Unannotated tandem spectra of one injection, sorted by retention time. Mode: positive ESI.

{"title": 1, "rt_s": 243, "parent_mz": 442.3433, "mass_to_charge": [117.0915,119.0888,142.0858,153.0904,157.0989,175.1080,187.1090,188.1057,233.1707,293.0995,392.2944,416.2567,425.3159,426.3048], "rel_int": [0.47,0.33,0.38,0.33,0.33,0.33,0.33,0.40,0.50,0.38,0.35,0.35,1.00,0.37]}

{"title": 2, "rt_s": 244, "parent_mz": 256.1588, "mass_to_charge": [105.0336,106.0363,117.0908,123.0472,163.0760,164.0789,197.0848,239.1267], "rel_int": [0.16,0.03,0.17,0.03,1.00,0.10,0.03,0.07]}

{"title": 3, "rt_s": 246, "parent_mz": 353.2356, "mass_to_charge": [119.0650,123.1166,128.0266,137.0596,140.0551,155.1043,161.0583,192.9714,195.1260,293.2058,329.1991,337.0880,351.1831,351.2137], "rel_int": [0.38,0.43,0.43,0.36,0.36,0.34,0.44,0.36,0.38,0.38,0.54,0.39,0.82,1.00]}

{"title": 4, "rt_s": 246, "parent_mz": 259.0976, "mass_to_charge": [143.9976,145.1282,158.0648,159.1164,163.0781,167.1399,194.1192,198.0711,201.1878,213.2060,257.2445,259.0963], "rel_int": [0.17,0.17,0.17,0.17,0.17,0.18,0.20,0.16,0.19,0.17,0.32,1.00]}

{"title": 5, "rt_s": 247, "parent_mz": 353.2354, "mass_to_charge": [101.0651,103.0555,123.0417,130.0773,169.1137,187.0818,237.1603,253.0638,279.1508,288.1207,297.0713,329.1989,351.1705,351.2115], "rel_int": [0.27,0.26,0.27,0.28,0.25,0.24,0.24,0.24,0.29,0.25,0.26,0.26,0.52,1.00]}

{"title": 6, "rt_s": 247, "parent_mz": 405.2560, "mass_to_charge": [124.0803,125.0963,171.1026,217.1417,227.1259,245.1387,246.1381,369.2253,370.2295,385.2462,387.2378,388.2402,389.2326,403.2404], "rel_int": [0.07,0.07,0.11,0.22,0.36,0.44,0.11,0.25,0.11,0.13,1.00,0.21,0.09,0.16]}

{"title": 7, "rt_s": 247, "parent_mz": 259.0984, "mass_to_charge": [96.0872,105.0327,139.0716,146.1046,149.1288,164.0789,167.1386,168.1360,173.1300,185.1317,195.1370,219.1044,230.2430,240.1179], "rel_int": [0.46,0.61,0.41,0.49,0.46,1.00,0.51,0.49,0.54,0.54,0.63,0.46,0.49,0.56]}

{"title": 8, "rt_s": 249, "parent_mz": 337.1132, "mass_to_charge": [101.0651,155.1042,177.9078,180.0810,280.0583,292.1709,293.1436,295.0940,298.0624,319.2010,335.1341,335.1941], "rel_int": [0.81,0.65,0.61,0.65,0.65,0.68,0.71,0.81,0.74,0.65,1.00,1.00]}

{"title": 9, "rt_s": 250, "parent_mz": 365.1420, "mass_to_charge": [116.0600,133.1013,160.0581,197.0859,209.0201,219.1249,222.0689,296.1593,335.1995,341.0855,363.1752,363.2166], "rel_int": [0.68,0.62,0.59,0.59,0.71,0.82,0.59,0.44,0.76,0.59,0.91,1.00]}

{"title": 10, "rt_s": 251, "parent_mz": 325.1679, "mass_to_charge": [142.0905,145.0994,151.9756,163.0653,167.0139,167.0679,173.0646,209.1180,210.1341,228.1301,249.1446,269.1669,270.0352,285.2772], "rel_int": [0.47,0.41,0.38,0.40,0.38,0.38,0.36,0.41,0.40,0.43,0.40,0.43,0.38,1.00]}

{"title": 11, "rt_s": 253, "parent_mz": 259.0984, "mass_to_charge": [137.0573,142.0906,143.0710,151.0702,167.1373,177.1636,189.0859,198.2013,216.1306,222.1225,229.1463,257.1029,257.2551,259.0950], "rel_int": [0.15,0.08,0.08,0.07,0.09,0.07,0.10,0.08,0.08,0.08,0.07,0.07,0.15,1.00]}

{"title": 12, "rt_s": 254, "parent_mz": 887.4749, "mass_to_charge": [93.0711,133.0869,149.0663,199.1204,229.0951,230.0983,267.1208,379.2023,434.2503,451.2761,455.2238,456.2256,457.2199,594.6439], "rel_int": [0.07,0.07,0.07,0.06,0.11,0.08,0.18,0.07,0.07,0.07,1.00,0.31,0.11,0.07]}

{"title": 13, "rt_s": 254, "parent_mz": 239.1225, "mass_to_charge": [105.0346,117.0883,121.1003,125.0967,137.0293,152.0762,163.0759,178.1013,182.0393,201.0835,223.1231,224.2003,237.1095,239.1254], "rel_int": [0.16,0.06,0.06,0.06,0.06,0.06,0.44,0.07,0.06,0.08,0.08,0.06,0.07,1.00]}

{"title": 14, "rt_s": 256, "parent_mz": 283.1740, "mass_to_charge": [107.0494,108.0533,133.0638,147.0789,167.1835,175.1091,183.0788,187.1484,187.1879,189.1288,190.1359,221.1515,235.1865,261.0838], "rel_int": [1.00,0.17,0.11,0.06,0.07,0.09,0.06,0.07,0.07,0.24,0.09,0.09,0.06,0.07]}

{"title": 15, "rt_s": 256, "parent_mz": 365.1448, "mass_to_charge": [188.1275,191.1033,195.1371,216.0954,218.1255,247.0965,247.1340,285.1318,307.1873,308.0717,330.2314,349.1966,363.1750,363.2223], "rel_int": [0.45,0.50,0.45,0.55,1.00,0.50,0.48,0.50,0.57,0.48,0.45,0.48,0.84,0.70]}

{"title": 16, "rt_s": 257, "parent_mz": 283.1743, "mass_to_charge": [107.0492,108.0535,121.0636,133.0649,135.1137,139.1131,147.0807,148.0818,149.1273,158.0648,189.1264,190.1299,236.0991,247.2391], "rel_int": [1.00,0.22,0.10,0.10,0.06,0.04,0.11,0.06,0.05,0.05,0.30,0.08,0.05,0.06]}

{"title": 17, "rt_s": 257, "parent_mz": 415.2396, "mass_to_charge": [97.0681,97.0994,121.1042,125.0953,171.1021,172.1004,189.1103,190.1161,227.1269,228.1283,245.1347,257.1411,332.2324,397.2230], "rel_int": [0.24,0.27,0.27,0.55,0.52,0.26,0.79,0.47,1.00,0.78,0.41,0.58,0.28,0.79]}

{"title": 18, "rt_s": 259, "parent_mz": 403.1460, "mass_to_charge": [213.0549,242.1011,246.1298,258.0727,260.1195,276.0851,278.1282,284.0639,315.0501,329.0610,330.0724,357.0608,385.2172,386.2223], "rel_int": [0.51,0.47,0.53,0.41,0.74,0.48,1.00,0.48,0.62,0.46,0.44,0.53,0.68,0.85]}

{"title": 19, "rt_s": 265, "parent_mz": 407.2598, "mass_to_charge": [95.0533,121.0401,139.0502,229.1462,236.0014,365.0970,367.1163,371.2381,372.2424,377.1607,387.0786,387.2429,404.2404,405.2178], "rel_int": [0.30,0.38,1.00,0.36,0.26,0.39,0.25,0.39,0.29,0.27,0.27,0.34,0.32,0.53]}

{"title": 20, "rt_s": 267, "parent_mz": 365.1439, "mass_to_charge": [149.0560,151.0995,189.1050,233.0845,305.1197,311.2299,363.2160], "rel_int": [0.84,0.76,0.88,0.80,0.76,1.00,0.92]}

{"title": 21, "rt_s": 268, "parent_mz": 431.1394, "mass_to_charge": [157.1039,185.0763,189.1132,287.0566,343.0410,343.0898,371.0415,377.2650,399.2347,401.0897,412.2345,428.2223,429.1379,429.2516], "rel_int": [0.67,0.82,1.00,0.82,0.65,0.72,0.65,0.88,0.88,0.90,0.97,0.67,0.75,0.77]}

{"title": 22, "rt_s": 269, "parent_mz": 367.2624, "mass_to_charge": [147.1229,175.1370,217.0756,222.1283,243.1011,243.1404,277.2110,336.8981,341.9454,348.2721,360.7256,365.1356,365.1951,367.2569], "rel_int": [0.08,0.08,0.08,0.08,0.14,0.08,0.08,0.08,0.08,0.08,0.09,1.00,0.14,0.64]}

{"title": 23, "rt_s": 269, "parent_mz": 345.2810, "mass_to_charge": [163.0755,226.2170,227.2202,228.2225], "rel_int": [0.03,1.00,0.13,0.02]}

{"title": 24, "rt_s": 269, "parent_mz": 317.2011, "mass_to_charge": [101.0594,109.1011,111.0431,129.0543,130.0605,135.1175,147.0671,153.1281,171.1378,226.2156,281.1730,282.1743,299.1859,300.1891], "rel_int": [0.12,0.13,0.36,1.00,0.17,0.28,0.12,0.68,0.36,0.30,0.34,0.20,0.14,0.14]}

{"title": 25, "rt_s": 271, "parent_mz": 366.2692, "mass_to_charge": [97.9673,121.0868,133.0212,133.0946,143.0853,170.0752,175.1397,202.1663,217.1021,325.1068,348.2549,349.2583,364.2574,366.2661], "rel_int": [0.33,0.33,0.33,0.33,0.38,0.42,0.37,0.37,0.35,0.37,1.00,0.33,0.35,0.47]}

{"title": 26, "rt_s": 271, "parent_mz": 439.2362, "mass_to_charge": [107.0494,125.0967,230.9979,258.1656,324.1791,337.0917,364.2423,377.0914,389.2645,417.7144,421.2527,436.2731,437.2538,439.2314], "rel_int": [0.07,0.09,0.08,0.09,0.07,0.07,0.07,0.09,0.11,0.07,0.08,0.07,0.15,1.00]}

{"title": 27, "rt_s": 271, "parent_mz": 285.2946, "mass_to_charge": [103.0757,109.0996,148.1375,156.1037,163.1466,183.1703,196.1159,240.1981,240.2317,241.2355,242.2329,258.0729,258.2262,266.1453], "rel_int": [0.04,0.04,0.04,0.04,0.04,0.04,0.04,0.04,1.00,0.18,0.04,0.04,0.04,0.04]}

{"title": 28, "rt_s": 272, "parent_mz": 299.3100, "mass_to_charge": [111.0436,136.1232,152.1571,179.1032,188.0348,193.0735,199.1540,240.2314,241.2377,257.2413,257.2718,261.1892,269.0789,289.6955], "rel_int": [0.07,0.07,0.07,0.07,0.08,0.08,0.07,1.00,0.14,0.08,0.16,0.09,0.08,0.07]}

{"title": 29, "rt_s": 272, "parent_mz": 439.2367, "mass_to_charge": [173.0856,175.1081,189.0886,195.0954,211.0978,227.2122,283.1692,331.1788,416.1716,421.2283,425.2489,437.2744,437.6749,439.2308], "rel_int": [0.09,0.09,0.10,0.10,0.08,0.08,0.09,0.09,0.10,0.08,0.14,0.14,0.10,1.00]}

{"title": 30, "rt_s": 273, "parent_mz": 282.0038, "mass_to_charge": [105.0715,128.0041,164.9211,169.1249,180.0063,204.0261,211.0677,240.2306,241.0554,248.0664,258.0778,262.0581,264.0477,265.1893], "rel_int": [0.07,0.08,0.20,0.09,0.09,0.08,0.09,1.00,0.11,0.08,0.12,0.07,0.07,0.10]}

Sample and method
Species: Homo sapiens
Mass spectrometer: maXis
Preparation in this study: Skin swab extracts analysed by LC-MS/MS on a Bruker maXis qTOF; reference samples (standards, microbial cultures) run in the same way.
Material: skin swab
Title: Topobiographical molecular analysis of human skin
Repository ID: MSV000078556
